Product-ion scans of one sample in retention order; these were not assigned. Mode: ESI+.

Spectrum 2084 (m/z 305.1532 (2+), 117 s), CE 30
m/z|int
70.0652|100
86.0964|72
244.1404|35
110.0711|30
227.1138|26
231.1238|22
379.2082|17
407.2048|16
86.0602|14
195.0408|14
129.1023|12
460.1942|12
136.0754|12
84.0806|10

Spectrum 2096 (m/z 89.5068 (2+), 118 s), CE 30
m/z|int
77.9988|100
87.0040|83
113.9636|59
42.0338|16
82.9966|13
44.0495|10
68.9934|9
131.9742|6
87.5055|5
78.5000|4
89.5068|4
98.5122|3

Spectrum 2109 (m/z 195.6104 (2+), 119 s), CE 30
m/z|int
84.0808|100
158.5864|86
89.0597|60
170.0601|60
130.0861|59
159.0918|59
132.0809|47
147.1128|39
129.1024|28
130.0657|27
216.1134|19
86.0964|19
85.0395|17
288.1705|17

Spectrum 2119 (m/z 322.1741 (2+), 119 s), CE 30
m/z|int
72.0808|100
70.0651|78
372.2277|60
129.1022|42
301.1871|42
70.0287|36
244.1652|36
281.0224|27
528.3133|26
226.1187|25
145.0612|22
84.0808|20
86.0966|15
373.2311|12

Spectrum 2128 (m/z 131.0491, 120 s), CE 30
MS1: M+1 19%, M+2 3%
m/z|int
103.0541|100
86.0964|13
131.0491|8

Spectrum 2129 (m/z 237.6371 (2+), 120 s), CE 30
m/z|int
86.0964|100
69.0699|49
197.1033|47
214.1297|35
315.1775|27
360.1986|21
342.1886|19
102.0550|14
84.0443|12
197.1281|12
343.1716|12
132.1016|9
70.0651|7
175.0080|7

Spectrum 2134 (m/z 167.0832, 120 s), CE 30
m/z|int
121.0842|100
120.0807|28
132.0524|4

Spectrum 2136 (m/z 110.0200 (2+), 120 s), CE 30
m/z|int
87.0040|100
77.9988|98
89.5067|41
98.5120|27
113.9636|27
131.9742|10
68.9935|7
87.5054|5
88.0043|5
78.5002|5
110.0200|4
90.0081|3
99.5122|3

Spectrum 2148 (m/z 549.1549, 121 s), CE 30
m/z|int
175.0078|100
385.0845|16
221.0131|10
294.0815|10
222.0211|5
193.0184|5
339.0784|5
367.0741|4
120.0808|4
238.0160|3
166.0863|3

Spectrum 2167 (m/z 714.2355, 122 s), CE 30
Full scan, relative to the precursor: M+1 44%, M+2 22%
m/z|int
175.0078|100
294.0812|31
340.0868|23
385.0845|23
221.0134|14
193.0188|5
293.0221|3

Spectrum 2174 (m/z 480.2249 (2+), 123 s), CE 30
m/z|int
588.2978|100
129.1022|82
101.0709|76
299.1717|69
129.0657|64
173.0558|48
244.0929|37
294.6533|34
414.1984|34
186.1239|25
301.1140|22
589.3004|22
570.2861|19
127.0869|19

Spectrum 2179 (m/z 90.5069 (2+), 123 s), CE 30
m/z|int
44.0495|100
88.0042|60
87.5053|51
78.5004|33
87.0041|24
78.9988|23
77.9987|22
113.9637|14
42.0338|9
115.9638|8
97.0097|8
114.9652|7
133.9749|7
99.5123|6

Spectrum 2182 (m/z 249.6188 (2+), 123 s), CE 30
m/z|int
86.0964|100
195.0866|40
263.1501|19
72.0808|19
178.0615|16
329.1936|14
132.1020|14
143.1179|13
70.0289|11
110.0710|11
367.1353|11
145.0608|10
349.1280|10
70.0651|9

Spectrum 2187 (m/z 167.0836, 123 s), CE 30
m/z|int
121.0843|100
120.0808|30
132.0525|5

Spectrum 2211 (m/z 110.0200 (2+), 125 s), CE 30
m/z|int
77.9987|100
87.0040|76
89.5067|38
113.9636|33
98.5120|23
131.9742|8
68.9934|8
78.5003|5
87.5054|5
88.0042|4
82.9966|3

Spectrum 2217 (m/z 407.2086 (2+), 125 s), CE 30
m/z|int
414.2342|100
542.2936|85
512.2104|37
133.0608|36
244.1295|34
173.0555|31
244.1657|26
187.1083|25
543.2977|21
652.3058|18
415.2389|14
129.1022|11
653.3067|10
641.3625|10

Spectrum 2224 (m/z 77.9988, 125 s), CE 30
m/z|int
77.9988|100
44.0144|87
44.4011|86
54.8670|85
47.5668|83

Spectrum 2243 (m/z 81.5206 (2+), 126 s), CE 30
m/z|int
70.0126|100
79.0179|94
58.5047|63
67.5099|46
56.9649|42
61.0074|20
49.4994|19
42.0339|17
88.0232|16
53.0386|11
45.0384|7
62.9898|7
142.3157|6
40.9233|6

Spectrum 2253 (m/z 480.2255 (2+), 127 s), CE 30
m/z|int
588.2993|100
101.0709|59
299.1711|52
129.0660|46
129.1024|46
173.0557|42
294.6526|34
414.1976|29
589.3045|25
244.0931|24
145.0611|18
186.1236|17
199.0710|16
418.2301|16

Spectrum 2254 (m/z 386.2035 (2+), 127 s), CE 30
m/z|int
101.0709|100
169.1332|42
129.0659|38
643.3387|37
301.1883|36
244.1660|28
372.2289|24
197.1279|24
528.3120|19
129.1023|16
84.0811|15
644.3389|11
386.2020|11
626.3175|10

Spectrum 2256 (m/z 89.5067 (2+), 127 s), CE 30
m/z|int
77.9988|100
87.0040|66
113.9636|57
42.0338|17
82.9965|14
68.9935|13
44.0495|10
131.9742|6
78.5004|5
98.5123|5
89.5069|5

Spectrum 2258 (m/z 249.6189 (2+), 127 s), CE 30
m/z|int
86.0965|100
195.0865|45
263.1502|23
178.0610|15
132.1019|13
145.0608|13
88.0758|12
110.0714|12
70.0652|10
217.6106|10
70.0288|10
329.1935|10
143.1183|10
367.1364|10

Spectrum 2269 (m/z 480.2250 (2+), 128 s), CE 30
m/z|int
588.2997|100
101.0709|68
129.1022|51
173.0557|50
299.1718|48
129.0659|45
589.3030|29
294.6525|28
414.1980|26
244.0935|24
186.1235|20
199.0713|17
145.0610|17
418.2291|15

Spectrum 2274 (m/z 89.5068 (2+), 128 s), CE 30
m/z|int
79.9967|100
91.0538|98
98.0073|56
117.9593|42
135.9706|35
100.5099|34
88.0041|33
42.0339|29
45.0529|23
118.9673|21
84.9948|14
109.2261|13
45.1790|11
43.2924|11

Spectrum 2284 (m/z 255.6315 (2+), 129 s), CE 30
m/z|int
70.0651|100
116.0706|97
251.1506|39
85.0285|36
86.0963|36
234.1241|35
69.0336|33
127.0388|31
166.0614|28
110.0711|28
329.1609|20
230.1382|16
128.0704|13
120.0808|13

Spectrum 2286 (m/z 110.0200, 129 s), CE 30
m/z|int
77.9988|100
87.0041|84
42.0339|13
68.9935|7
88.0043|4
82.9966|4

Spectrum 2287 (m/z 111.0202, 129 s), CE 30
m/z|int
88.0042|100
78.9989|36
87.0041|24
77.9988|22
42.0338|14
97.0095|12
89.0019|9
90.0083|9
99.0134|6
79.9967|4

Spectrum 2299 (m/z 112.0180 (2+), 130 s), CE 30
m/z|int
89.0020|100
100.5099|59
84.0808|38
79.9967|34
91.5047|31
70.9418|14
98.0073|13
88.0043|13
135.9701|12
117.9595|10
88.5063|9
140.9758|8
100.0140|8
89.5030|5

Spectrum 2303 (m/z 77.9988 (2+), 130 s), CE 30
m/z|int
87.0041|100
113.9635|94
69.7281|49
54.5123|41

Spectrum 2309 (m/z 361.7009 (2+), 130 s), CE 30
m/z|int
86.0964|100
625.3408|68
554.3046|55
141.1023|55
201.1229|39
143.1176|29
169.0975|26
187.1440|24
129.1022|23
159.0765|19
626.3454|19
555.3055|15
187.0720|14
497.2800|13

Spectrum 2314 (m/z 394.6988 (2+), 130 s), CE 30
m/z|int
309.6461|100
86.0600|94
143.1180|82
505.2364|75
618.2841|56
86.0964|36
129.1023|31
310.1465|30
84.0808|21
448.2148|19
619.2874|17
245.1257|13
506.2395|11
171.1138|11

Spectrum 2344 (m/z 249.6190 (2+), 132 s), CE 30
m/z|int
86.0964|100
195.0863|33
70.0651|25
88.0758|19
263.1501|16
110.0712|15
72.0807|11
132.1018|10
178.0610|10
84.0807|9
145.0613|8
167.0932|7
70.0286|7
329.1935|6

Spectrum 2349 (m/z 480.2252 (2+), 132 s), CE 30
m/z|int
588.2991|100
101.0709|61
129.1023|53
129.0659|53
299.1719|51
173.0558|46
414.1999|30
294.6534|28
244.0932|27
589.2990|18
186.1236|18
570.2859|15
471.2180|15
145.0612|15

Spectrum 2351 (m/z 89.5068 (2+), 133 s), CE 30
m/z|int
77.9988|100
87.0041|65
113.9637|59
42.0338|17
82.9966|14
68.9936|12
44.0495|8
131.9745|6
89.5067|6
78.4999|4
98.5118|3
87.5057|3

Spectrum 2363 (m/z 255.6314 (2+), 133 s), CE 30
m/z|int
116.0706|100
70.0652|99
251.1498|47
86.0965|40
110.0710|38
234.1237|37
69.0337|36
166.0613|34
127.0389|30
85.0284|25
156.0770|18
206.0918|17
230.1386|14
235.1210|13

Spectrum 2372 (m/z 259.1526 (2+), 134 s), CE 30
m/z|int
129.1022|100
86.0964|38
102.0551|26
186.1234|24
173.0923|22
84.0808|22
84.0445|11
69.0698|10
155.0817|8
317.2179|8
235.8700|7
428.2504|6
70.0652|5
204.1340|4

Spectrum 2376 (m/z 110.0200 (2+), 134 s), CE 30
m/z|int
77.9987|100
87.0040|75
89.5067|40
113.9636|35
98.5119|24
131.9742|8
68.9934|8
78.5001|6
87.5055|4
90.0082|3
88.0042|3
82.9965|3

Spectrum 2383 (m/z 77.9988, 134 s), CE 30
m/z|int
77.9988|100
42.3732|51
46.9410|47

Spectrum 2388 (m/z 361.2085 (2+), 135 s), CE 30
m/z|int
86.0964|100
242.1502|26
131.1178|26
230.1140|22
625.3418|17
225.1226|14
231.0973|14
554.3040|13
141.1023|11
248.1245|11
213.0863|8
169.0974|6
129.1024|6
214.1552|5

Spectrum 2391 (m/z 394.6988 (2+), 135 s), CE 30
m/z|int
309.6458|100
86.0600|89
143.1179|85
505.2367|75
618.2842|62
86.0964|39
310.1472|26
448.2147|17
619.2892|16
245.1243|15
506.2397|14
143.0813|11
171.1126|11
171.0767|8

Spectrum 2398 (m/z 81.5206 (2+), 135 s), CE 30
m/z|int
70.0126|100
79.0179|72
58.5047|50
67.5099|41
56.9648|40
61.0073|26
49.4995|16
42.0339|14
53.0387|7
79.0541|7
81.5206|6
76.5152|6
88.0229|5
107.7046|5

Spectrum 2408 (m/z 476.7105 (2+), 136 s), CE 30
m/z|int
157.1335|100
487.2148|35
185.1290|23
556.2719|22
129.1026|22
390.1981|17
459.2187|14
233.1127|10
488.2171|10
229.1185|9
327.1662|8
367.6236|8
670.3115|8
226.1202|8

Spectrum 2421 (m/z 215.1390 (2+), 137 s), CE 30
m/z|int
116.0706|100
72.0808|47
70.0652|24
215.1390|21
86.0965|12
197.0920|6
187.1436|4
129.1023|3
127.0866|3

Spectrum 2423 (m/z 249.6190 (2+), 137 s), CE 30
m/z|int
86.0965|100
195.0854|22
70.0651|20
263.1513|14
110.0712|13
310.1151|12
88.0395|12
217.6116|10
178.0612|10
338.1107|10
88.0756|9
367.1354|9
189.5922|8
167.0940|8

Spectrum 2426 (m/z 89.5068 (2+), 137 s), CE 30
m/z|int
77.9988|100
87.0040|81
113.9636|57
42.0338|17
82.9966|13
68.9935|11
44.0495|9
131.9741|8
89.5067|6
78.5005|5
98.5120|4
87.5055|3

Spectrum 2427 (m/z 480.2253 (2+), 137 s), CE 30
m/z|int
588.2993|100
129.1023|63
101.0710|60
129.0659|55
299.1716|46
173.0560|37
294.6529|33
414.1992|31
244.0928|28
589.3032|25
145.0607|19
418.2316|18
570.2890|16
186.1236|15

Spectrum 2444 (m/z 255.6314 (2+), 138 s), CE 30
m/z|int
70.0652|100
116.0707|87
251.1503|46
86.0962|33
69.0335|30
127.0392|25
329.1624|25
166.0607|24
110.0715|23
234.1233|23
85.0285|21
206.0931|17
97.0284|13
129.1017|13

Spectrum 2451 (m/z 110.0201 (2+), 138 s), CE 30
m/z|int
77.9988|100
87.0040|80
89.5067|40
113.9636|35
98.5120|26
131.9742|9
68.9935|7
78.5002|5
87.5055|4
88.0042|4
90.0082|4

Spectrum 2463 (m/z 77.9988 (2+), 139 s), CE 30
m/z|int
87.0042|100
77.9987|98
113.9640|89
46.6339|51
47.9388|51
116.6697|49
57.6578|47
41.6029|43
43.8552|42
60.3310|42
40.4968|41
50.5575|41
44.3466|39

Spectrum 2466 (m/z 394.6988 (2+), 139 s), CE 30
m/z|int
309.6457|100
143.1179|90
86.0600|89
505.2366|70
618.2841|65
86.0964|36
310.1467|25
448.2143|16
619.2852|16
506.2386|14
245.1244|13
143.0816|11
171.1130|9
171.0765|8

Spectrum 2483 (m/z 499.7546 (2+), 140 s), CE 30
m/z|int
155.0815|100
127.0867|96
187.1076|95
844.4289|55
773.3926|49
812.3988|42
244.1291|41
845.4298|21
774.3948|18
727.3893|16
755.3824|14
784.4099|13
226.1181|12
654.3362|10

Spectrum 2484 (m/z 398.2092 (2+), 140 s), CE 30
m/z|int
187.1077|100
609.3090|78
427.2403|46
581.3138|40
455.2340|32
155.0814|27
610.3135|18
244.1290|15
197.1036|14
127.0868|14
582.3157|10
214.1271|9
341.1829|9
110.0715|8

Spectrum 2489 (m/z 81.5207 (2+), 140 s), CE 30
m/z|int
70.0126|100
79.0179|92
58.5046|63
56.9648|44
67.5099|34
61.0072|21
49.4994|19
42.0338|17
88.0230|15
81.5205|8
76.5155|8
43.8926|5
75.4238|5
42.0699|5

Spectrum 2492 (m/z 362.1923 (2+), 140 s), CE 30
m/z|int
187.1441|100
215.1390|15
86.0964|10
148.0606|9
261.1444|8
101.0712|5
201.1233|3

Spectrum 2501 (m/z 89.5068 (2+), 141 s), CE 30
m/z|int
77.9988|100
87.0040|75
113.9636|55
42.0338|16
82.9966|15
131.9742|9
68.9935|9
44.0495|8
89.5068|6
98.5118|5
78.5001|5
87.5052|4

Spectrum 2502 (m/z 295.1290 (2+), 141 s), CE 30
m/z|int
120.0808|100
148.0604|14
86.0964|7
295.1286|6

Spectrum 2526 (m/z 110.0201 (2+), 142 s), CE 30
m/z|int
77.9987|100
87.0040|81
89.5067|40
113.9636|32
98.5120|25
131.9742|8
68.9934|7
78.5002|5
87.5054|4
88.0042|4

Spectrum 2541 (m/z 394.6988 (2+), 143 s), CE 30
m/z|int
309.6457|100
86.0600|90
143.1178|84
505.2363|76
618.2841|69
86.0964|33
310.1471|23
448.2148|18
619.2869|15
245.1242|15
506.2379|13
143.0816|11
171.1126|10
171.0765|9

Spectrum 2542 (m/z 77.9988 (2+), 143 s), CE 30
m/z|int
87.0038|100
113.9634|97
53.0664|82
55.9026|80
83.3945|75
54.7034|66
40.7932|64

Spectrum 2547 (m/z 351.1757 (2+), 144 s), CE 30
m/z|int
267.1339|100
315.1552|25
189.1231|14
221.1283|12
101.0709|11
297.1451|11
143.1174|11
129.1021|10
86.0964|9
86.0599|7
266.1299|7
286.6569|6
84.0807|6
475.2520|5

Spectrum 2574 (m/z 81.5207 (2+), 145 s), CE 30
m/z|int
70.0126|100
79.0179|88
58.5046|51
67.5100|40
56.9647|26
49.4995|22
61.0073|16
42.0338|13
88.0231|11
76.5150|9
40.4941|6
53.0386|6
79.0542|6
119.9976|5

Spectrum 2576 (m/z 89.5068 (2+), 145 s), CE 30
m/z|int
77.9988|100
87.0040|75
113.9637|60
42.0338|18
82.9966|15
131.9742|10
44.0495|9
68.9935|6
89.5068|5
78.5003|4
87.5053|4
98.5121|3

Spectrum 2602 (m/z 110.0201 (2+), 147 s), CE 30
m/z|int
77.9988|100
87.0040|82
89.5067|41
113.9637|31
98.5120|24
131.9742|8
68.9935|6
78.5003|5
87.5053|5
88.0042|4
90.0083|3

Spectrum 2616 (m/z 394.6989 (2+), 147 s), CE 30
m/z|int
309.6457|100
86.0600|95
143.1179|84
505.2361|78
618.2836|66
86.0964|36
310.1471|28
619.2859|16
448.2140|16
245.1246|15
506.2402|14
143.0814|10
171.1128|9
300.6414|8

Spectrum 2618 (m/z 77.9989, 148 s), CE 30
m/z|int
61.7903|100
54.0816|90
65.0629|90

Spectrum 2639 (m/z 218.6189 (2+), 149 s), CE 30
m/z|int
120.0808|100
232.1403|61
177.1024|30
74.0599|13
86.0966|10
132.1015|9
60.0444|9
158.0927|8
215.1141|8
173.1288|7
100.0506|7
116.0706|6
175.1190|6
121.0841|6

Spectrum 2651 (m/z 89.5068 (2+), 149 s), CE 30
m/z|int
77.9988|100
87.0040|85
113.9636|58
42.0338|19
82.9966|15
44.0495|10
68.9935|8
131.9742|7
89.5067|6
98.5119|6
78.5005|6
87.5057|4

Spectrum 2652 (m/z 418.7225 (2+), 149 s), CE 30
m/z|int
127.0866|100
682.3636|88
155.0817|80
611.3265|75
554.3043|44
201.0870|41
683.3661|31
219.1336|27
612.3278|23
173.0919|20
226.1187|15
329.1952|13
102.0549|11
201.1236|11

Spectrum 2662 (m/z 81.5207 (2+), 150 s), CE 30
m/z|int
70.0126|100
79.0179|95
58.5045|70
56.9649|43
49.4994|37
67.5099|36
61.0073|36
42.0339|15
79.0543|10
90.5257|10
53.0384|9
81.5206|8
54.7491|7
62.3599|7

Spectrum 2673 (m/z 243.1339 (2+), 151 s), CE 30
m/z|int
197.1283|100
86.0964|77
132.1019|52
84.0444|35
129.0656|27
243.1340|12
70.0651|10
129.1021|6
84.0806|5
69.0700|4
219.9675|4
201.9560|3
169.1328|3

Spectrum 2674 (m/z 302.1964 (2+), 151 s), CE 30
m/z|int
302.1967|100
202.1072|64
86.0964|26
162.0762|21
72.0808|19
129.1024|13
84.0806|8
189.1230|8
86.0602|5
70.0651|4
145.0498|4
84.0445|3
118.0865|3
215.1390|3

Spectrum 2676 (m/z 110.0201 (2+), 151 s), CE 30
m/z|int
77.9987|100
87.0040|82
89.5067|42
113.9636|32
98.5120|24
131.9742|9
68.9934|7
78.5003|5
87.5055|5
88.0042|4
90.0082|3

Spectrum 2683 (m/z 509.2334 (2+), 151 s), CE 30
m/z|int
732.3270|100
588.2740|97
442.2046|37
586.2544|31
675.3058|31
733.3356|28
489.2406|25
145.0605|24
127.0504|19
714.3163|19
294.6425|16
171.1128|15
571.2463|14
589.2746|14

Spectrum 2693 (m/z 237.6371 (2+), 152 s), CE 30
m/z|int
192.1019|100
403.2292|96
290.1458|94
86.0964|86
288.2028|77
72.0809|61
255.1083|36
70.0651|33
175.1193|31
84.0807|24
129.1024|21
159.1124|19
272.1362|18
141.0655|17

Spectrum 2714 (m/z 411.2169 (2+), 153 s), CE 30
m/z|int
667.3526|100
127.0866|88
155.0815|29
668.3564|27
266.1131|14
554.3058|12
497.2804|9
86.0602|8
650.3249|7
329.1945|4
128.0904|4
86.0963|4
396.1877|4
334.1779|4

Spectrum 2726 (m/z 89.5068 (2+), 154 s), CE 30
m/z|int
77.9988|100
87.0040|77
113.9636|50
42.0338|15
82.9966|12
44.0495|10
68.9934|10
131.9743|8
98.5120|6
89.5067|5
78.5004|4
87.5054|3

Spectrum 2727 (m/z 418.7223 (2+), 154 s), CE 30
m/z|int
127.0866|100
682.3631|92
155.0815|88
611.3264|80
554.3044|41
683.3657|28
226.1186|22
612.3280|21
329.1930|18
141.1025|12
208.1079|10
283.1400|10
555.3046|10
312.1668|9

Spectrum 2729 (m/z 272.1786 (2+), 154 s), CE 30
m/z|int
72.0808|100
86.0964|66
173.0921|64
116.0707|45
244.1654|35
70.0652|29
331.1969|20
185.1648|18
129.1020|14
84.0809|12
147.1127|12
157.0971|11
60.0444|9
130.0863|8

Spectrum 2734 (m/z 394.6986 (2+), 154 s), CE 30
m/z|int
309.6461|100
86.0600|99
143.1180|90
505.2368|88
618.2833|71
86.0965|52
120.0810|42
310.1485|24
448.2144|21
619.2858|19
171.1132|14
235.1072|14
245.1234|13
311.1606|13

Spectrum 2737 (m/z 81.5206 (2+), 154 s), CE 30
m/z|int
79.0179|100
70.0126|100
58.5046|70
67.5099|63
56.9648|34
49.4994|34
61.0072|33
42.0338|22
88.0230|13
79.0541|8
53.0387|7
76.5153|7
70.5145|7
118.0983|6

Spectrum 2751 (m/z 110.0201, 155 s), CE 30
m/z|int
77.9987|100
87.0040|87
42.0338|12
68.9935|6
88.0042|5
82.9966|3

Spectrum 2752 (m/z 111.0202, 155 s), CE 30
m/z|int
88.0042|100
78.9989|38
77.9988|21
87.0040|19
42.0338|14
97.0095|12
89.0019|10
90.0083|7
99.0134|5
79.9967|4
100.0140|3

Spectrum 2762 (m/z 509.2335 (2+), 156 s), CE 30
m/z|int
732.3264|100
588.2727|74
586.2582|36
733.3296|32
442.2033|31
714.3103|24
675.3019|23
294.6406|22
489.2399|21
345.1880|19
589.2794|16
145.0609|15
173.0558|13
127.0504|13

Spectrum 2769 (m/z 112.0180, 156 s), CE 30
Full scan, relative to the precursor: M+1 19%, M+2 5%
m/z|int
89.0019|100
79.9967|36
88.0042|14
42.0339|12
98.0071|11
70.9419|10
100.0140|7
101.0110|7
78.9988|4
90.0007|4
70.9579|4
91.0090|3
70.0652|3

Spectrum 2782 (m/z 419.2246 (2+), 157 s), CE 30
m/z|int
127.0866|100
682.3629|90
155.0815|83
611.3265|76
554.3044|38
683.3654|30
612.3286|24
226.1181|20
329.1933|14
141.1022|12
208.1081|11
255.1442|10
555.3076|10
169.0968|10

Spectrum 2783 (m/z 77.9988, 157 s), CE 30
m/z|int
43.2805|100
46.6934|95

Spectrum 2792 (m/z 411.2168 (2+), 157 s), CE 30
m/z|int
667.3529|100
127.0866|93
155.0814|34
668.3560|27
554.3049|13
266.1128|11
497.2822|10
650.3248|7
86.0601|7
171.0767|4
396.1879|4
312.1675|4
329.1944|4

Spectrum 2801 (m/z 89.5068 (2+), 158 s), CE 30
m/z|int
77.9987|100
87.0040|69
113.9636|51
42.0338|16
82.9965|12
44.0495|9
68.9936|7
131.9740|7
89.5069|5
87.5052|4
78.5001|4
98.5121|4

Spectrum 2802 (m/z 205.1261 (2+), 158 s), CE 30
m/z|int
72.0808|100
84.0807|52
129.1022|28
310.1754|13
263.1490|10
55.0542|9
293.1494|8
136.0759|8
147.1131|7
120.0807|6
101.1073|5
110.0713|4
165.0545|4
73.0841|3

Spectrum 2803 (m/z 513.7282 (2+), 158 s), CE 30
m/z|int
260.1240|100
171.0764|32
639.2681|18
339.1672|16
143.0820|10
467.2239|9
528.2444|9
454.1957|8
147.0763|8
261.1270|8
242.1130|8
155.0821|7
370.1742|7
301.1132|6

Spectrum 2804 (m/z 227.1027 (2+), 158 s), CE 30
m/z|int
86.0964|100
209.0918|35
116.0706|34
70.0651|29
195.0876|26
181.0970|25
110.0713|20
263.1498|19
266.1248|17
323.1450|15
227.1051|15
84.0444|15
100.1120|14
294.1200|11

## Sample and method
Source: Lacticaseibacillus casei
MS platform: Thermo Orbitrap Exploris 120
Dose: 1.5 mM
Method: positive ion mode, reversed phase
Genotype: evolved strain
Time: 2 hours
Medium: MRS
Treatment: hydrogen peroxide oxidative stress
Material: bacterial cells
Data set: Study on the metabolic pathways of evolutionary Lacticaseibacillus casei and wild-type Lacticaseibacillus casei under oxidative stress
